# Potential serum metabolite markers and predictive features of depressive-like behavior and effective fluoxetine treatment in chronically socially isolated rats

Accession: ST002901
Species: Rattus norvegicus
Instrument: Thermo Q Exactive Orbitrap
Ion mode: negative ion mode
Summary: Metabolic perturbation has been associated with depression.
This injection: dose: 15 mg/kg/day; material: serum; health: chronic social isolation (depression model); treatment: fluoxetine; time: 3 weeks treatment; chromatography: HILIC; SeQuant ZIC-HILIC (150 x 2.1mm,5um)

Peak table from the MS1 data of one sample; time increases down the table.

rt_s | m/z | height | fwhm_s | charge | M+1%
577 | 269.0878 | 1.1e6 | 16 | - | -
577 | 125.8745 | 8.3e5 | 13 | - | -
577 | 203.7996 | 7.6e5 | 26 | - | -
577 | 289.0693 | 7.0e5 | 9 | - | -
577 | 200.8061 | 6.5e5 | 19 | - | -
580 | 161.0466 | 4.3e6 | 19 | 1 | 9
580 | 259.1296 | 2.4e6 | 13 | 1 | 12
580 | 165.0348 | 1.6e6 | 13 | - | -
580 | 131.0362 | 9.0e5 | 16 | - | -
580 | 497.0758 | 7.2e5 | 19 | 1 | 34
580 | 248.0341 | 6.9e5 | 13 | - | -
583 | 89.0250 | 5.4e7 | 19 | - | -
583 | 207.0516 | 8.5e5 | 26 | - | -
587 | 245.0435 | 4.8e6 | 13 | - | -
587 | 192.0806 | 1.8e6 | 13 | - | -
587 | 247.0404 | 1.6e6 | 13 | - | -
587 | 462.9891 | 8.2e5 | 26 | - | -
593 | 89.9703 | 1.5e6 | 16 | - | -
596 | 72.9432 | 4.4e6 | 16 | - | -
596 | 178.0649 | 3.5e6 | 13 | - | -
596 | 80.9752 | 2.6e6 | 16 | - | -
596 | 301.9826 | 9.6e5 | 26 | - | -
596 | 329.4828 | 9.3e5 | 19 | - | -
596 | 303.9795 | 8.2e5 | 23 | - | -
596 | 330.4814 | 7.8e5 | 19 | - | -
596 | 356.9829 | 7.4e5 | 19 | - | -
596 | 328.4843 | 7.2e5 | 19 | - | -
600 | 160.8433 | 1.2e8 | 13 | - | -
600 | 162.8402 | 1.1e8 | 13 | - | -
600 | 197.8087 | 8.0e7 | 13 | - | -
600 | 195.8117 | 6.5e7 | 13 | - | -
600 | 199.8057 | 3.8e7 | 13 | - | -
600 | 164.8370 | 3.5e7 | 10 | 1 | 2
600 | 201.8028 | 7.8e6 | 13 | - | -
600 | 158.8478 | 7.0e6 | 13 | - | -
600 | 70.9461 | 6.2e6 | 19 | - | -
600 | 140.9771 | 5.5e6 | 19 | - | -
600 | 142.9740 | 5.0e6 | 23 | - | -
600 | 87.9732 | 3.9e6 | 19 | - | -
600 | 193.8162 | 3.7e6 | 13 | - | -
600 | 193.9797 | 3.3e6 | 23 | - | -
600 | 161.8435 | 2.7e6 | 13 | - | -
600 | 163.8406 | 2.6e6 | 13 | - | -
600 | 136.8927 | 2.3e6 | 10 | - | -
600 | 144.9711 | 1.7e6 | 19 | - | -
600 | 155.8668 | 1.5e6 | 10 | - | -
600 | 123.9505 | 1.5e6 | 19 | - | -
600 | 125.9476 | 1.5e6 | 19 | - | -
600 | 132.8691 | 1.3e6 | 10 | - | -
600 | 248.9795 | 1.2e6 | 23 | - | -
600 | 82.9723 | 1.1e6 | 19 | - | -
600 | 174.8404 | 9.0e5 | 13 | - | -
600 | 106.9240 | 8.9e5 | 19 | - | -
600 | 82.9545 | 8.3e5 | 16 | - | -
600 | 250.9765 | 8.1e5 | 23 | - | -
600 | 74.9404 | 7.7e5 | 16 | - | -
600 | 246.9825 | 7.7e5 | 23 | - | -
600 | 108.9211 | 6.5e5 | 23 | - | -
600 | 203.7996 | 6.1e5 | 10 | - | -
603 | 134.8960 | 5.4e7 | 10 | - | -
603 | 152.0495 | 1.2e7 | 13 | 1 | 4
603 | 153.8697 | 6.2e6 | 10 | - | -
603 | 135.8959 | 5.7e6 | 10 | - | -
603 | 180.0674 | 2.2e6 | 13 | - | -
603 | 116.9299 | 1.4e6 | 16 | - | -
603 | 117.0207 | 8.7e5 | 32 | - | -
603 | 172.8432 | 8.5e5 | 10 | - | -
603 | 197.0228 | 6.6e5 | 29 | 1 | 17
606 | 215.0336 | 5.1e8 | 13 | 1 | 7
606 | 395.0960 | 3.5e6 | 9 | - | -
606 | 217.0193 | 1.2e6 | 13 | - | -
606 | 126.9372 | 1.2e6 | 25 | - | -
606 | 172.0181 | 1.1e6 | 13 | - | -
606 | 217.0217 | 9.7e5 | 13 | - | -
606 | 128.9343 | 7.3e5 | 25 | - | -
609 | 225.0621 | 1.4e8 | 9 | 1 | 8
609 | 179.0571 | 1.2e8 | 13 | 1 | 7
609 | 89.0250 | 7.7e7 | 13 | 1 | 3
609 | 113.0258 | 1.5e7 | 13 | 1 | 4
609 | 119.0362 | 1.4e7 | 9 | 1 | 5
609 | 161.0466 | 1.4e7 | 13 | 1 | 6
609 | 101.0254 | 1.0e7 | 13 | - | -
609 | 143.0360 | 8.1e6 | 9 | 1 | 7
609 | 131.0361 | 3.1e6 | 13 | 1 | 7
609 | 85.0300 | 1.6e6 | 13 | - | -
609 | 162.0783 | 1.1e6 | 13 | - | -
609 | 95.0146 | 6.9e5 | 9 | - | -
609 | 125.0256 | 6.4e5 | 9 | - | -
612 | 87.0093 | 4.6e6 | 36 | 1 | 3
612 | 269.0877 | 3.3e6 | 13 | - | -
612 | 149.0465 | 2.3e6 | 16 | - | -
612 | 75.0089 | 1.2e6 | 51 | - | -
612 | 92.0351 | 7.7e5 | 16 | - | -
612 | 177.0413 | 7.2e5 | 71 | 1 | 5
612 | 129.0570 | 6.8e5 | 19 | - | -
612 | 165.0413 | 6.8e5 | 19 | - | -
615 | 135.0312 | 2.1e7 | 16 | 1 | 4
615 | 133.0155 | 3.0e6 | 13 | - | -
615 | 275.0538 | 1.8e6 | 13 | - | -
615 | 207.0515 | 1.4e6 | 136 | - | -
